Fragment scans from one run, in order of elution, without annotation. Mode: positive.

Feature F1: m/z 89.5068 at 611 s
```text
87.004 [100]
77.999 [5]
86.008 [3]
```

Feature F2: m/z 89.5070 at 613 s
```text
87.004 [100]
86.006 [5]
77.999 [2]
```

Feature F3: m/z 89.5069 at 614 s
```text
87.004 [100]
86.006 [6]
77.999 [5]
```

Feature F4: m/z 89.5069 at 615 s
```text
87.004 [100]
86.006 [6]
```

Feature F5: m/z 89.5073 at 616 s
```text
87.004 [100]
86.006 [7]
77.997 [4]
```

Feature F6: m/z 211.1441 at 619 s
```text
211.147 [100]
98.059 [28]
175.129 [14]
203.888 [13]
154.076 [12]
126.079 [12]
186.954 [12]
120.977 [11]
90.904 [10]
131.925 [10]
170.913 [10]
156.153 [9]
159.962 [9]
195.843 [9]
177.130 [8]
208.861 [8]
150.932 [7]
166.002 [7]
135.079 [7]
162.006 [7]
125.986 [5]
```

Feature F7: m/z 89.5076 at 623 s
```text
87.004 [100]
86.010 [7]
77.998 [6]
87.109 [4]
82.989 [2]
```

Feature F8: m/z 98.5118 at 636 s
```text
96.007 [100]
87.005 [79]
90.947 [18]
77.998 [9]
95.014 [7]
```

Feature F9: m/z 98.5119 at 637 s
```text
96.009 [100]
87.004 [61]
78.000 [18]
90.080 [12]
90.948 [11]
97.010 [9]
81.031 [7]
90.008 [5]
```

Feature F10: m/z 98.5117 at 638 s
```text
96.009 [100]
87.004 [60]
77.997 [5]
92.956 [5]
```

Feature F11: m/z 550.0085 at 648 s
```text
133.970 [100]
115.956 [25]
319.931 [24]
526.987 [19]
540.512 [15]
392.913 [14]
472.003 [14]
174.935 [14]
245.931 [14]
293.840 [13]
537.012 [13]
451.815 [13]
167.959 [12]
375.999 [12]
113.965 [12]
360.909 [12]
166.951 [11]
215.918 [11]
229.925 [11]
249.867 [11]
268.031 [11]
184.947 [11]
230.937 [11]
497.752 [11]
498.831 [10]
321.920 [10]
334.975 [10]
133.009 [9]
```

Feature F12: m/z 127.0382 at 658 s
```text
127.036 [100]
109.027 [20]
81.034 [17]
102.965 [10]
84.958 [4]
```

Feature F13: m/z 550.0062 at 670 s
```text
115.961 [100]
133.971 [83]
526.982 [50]
151.980 [42]
136.080 [30]
247.930 [23]
229.934 [22]
527.495 [21]
460.238 [21]
116.957 [20]
452.148 [20]
244.922 [19]
391.744 [18]
362.809 [17]
215.151 [16]
470.097 [16]
528.504 [16]
149.982 [16]
511.200 [16]
245.117 [15]
431.493 [15]
520.710 [15]
156.986 [15]
481.217 [14]
207.126 [14]
435.211 [14]
513.687 [14]
459.473 [13]
```

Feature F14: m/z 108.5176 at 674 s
```text
96.009 [100]
87.005 [52]
86.007 [15]
105.014 [14]
99.015 [8]
81.032 [6]
82.063 [6]
90.947 [6]
86.978 [5]
97.951 [4]
78.000 [3]
```

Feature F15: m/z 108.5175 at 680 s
```text
87.003 [100]
96.008 [50]
95.011 [18]
87.025 [12]
92.925 [12]
97.008 [12]
104.018 [12]
105.015 [12]
86.005 [8]
104.990 [5]
```

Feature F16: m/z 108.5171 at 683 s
```text
96.006 [100]
87.003 [87]
105.014 [21]
77.997 [14]
95.015 [12]
94.010 [11]
104.007 [9]
86.005 [8]
81.031 [7]
87.050 [4]
```

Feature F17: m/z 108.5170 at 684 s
```text
96.010 [100]
87.003 [61]
105.014 [17]
104.018 [11]
86.025 [8]
85.996 [6]
90.944 [6]
```

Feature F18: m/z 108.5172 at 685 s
```text
87.004 [100]
96.010 [91]
105.015 [28]
95.011 [11]
98.017 [10]
87.113 [9]
90.949 [8]
99.945 [6]
```

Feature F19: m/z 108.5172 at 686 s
```text
87.004 [100]
96.009 [61]
95.010 [21]
86.009 [19]
105.013 [18]
104.016 [11]
105.940 [11]
99.012 [11]
99.948 [10]
90.942 [7]
103.941 [7]
97.010 [5]
```

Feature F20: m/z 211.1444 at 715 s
```text
211.147 [100]
86.100 [19]
138.124 [11]
194.124 [11]
98.061 [7]
183.147 [6]
168.077 [6]
153.068 [6]
140.078 [5]
168.139 [5]
```

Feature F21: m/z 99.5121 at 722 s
```text
97.009 [100]
88.004 [21]
96.011 [18]
98.007 [15]
87.003 [10]
88.999 [7]
74.936 [7]
96.122 [5]
95.946 [3]
```

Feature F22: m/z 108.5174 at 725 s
```text
97.011 [100]
106.014 [92]
88.996 [43]
96.008 [38]
95.009 [30]
97.057 [14]
```

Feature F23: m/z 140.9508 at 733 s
```text
140.949 [100]
99.057 [10]
119.948 [10]
118.968 [10]
82.024 [9]
118.942 [9]
137.958 [7]
85.945 [7]
128.955 [6]
104.955 [6]
```

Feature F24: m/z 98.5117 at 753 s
```text
96.008 [100]
87.003 [60]
77.997 [19]
96.118 [10]
82.991 [8]
```

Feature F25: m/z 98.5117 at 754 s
```text
96.009 [100]
87.004 [73]
88.023 [9]
90.948 [9]
95.011 [8]
78.003 [7]
86.004 [6]
95.035 [5]
96.095 [5]
97.006 [5]
86.870 [2]
```

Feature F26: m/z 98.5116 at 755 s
```text
87.003 [100]
96.009 [94]
95.011 [19]
97.010 [16]
90.946 [14]
87.029 [11]
96.106 [5]
77.997 [5]
86.002 [4]
87.088 [3]
92.048 [3]
```

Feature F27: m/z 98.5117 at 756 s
```text
96.009 [100]
87.004 [73]
86.006 [10]
95.010 [8]
90.946 [8]
82.995 [2]
74.994 [2]
```

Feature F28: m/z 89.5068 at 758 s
```text
87.004 [100]
77.999 [26]
86.988 [24]
86.007 [16]
87.118 [10]
81.924 [6]
```

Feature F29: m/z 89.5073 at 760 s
```text
87.003 [100]
86.004 [8]
77.998 [4]
84.502 [4]
87.506 [4]
79.783 [2]
```

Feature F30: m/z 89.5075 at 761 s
```text
87.004 [100]
77.999 [5]
```

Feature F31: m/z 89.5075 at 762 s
```text
87.004 [100]
74.930 [4]
```

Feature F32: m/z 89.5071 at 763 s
```text
87.004 [100]
86.006 [23]
78.000 [7]
82.999 [6]
87.923 [6]
```

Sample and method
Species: Escherichia coli
Mass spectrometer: maXis 4G
Extract: solid-phase extraction, methanol eluate
Material: culture supernatant
Medium: tryptic soy broth
Dataset: AMG Bloom Attack
Accession: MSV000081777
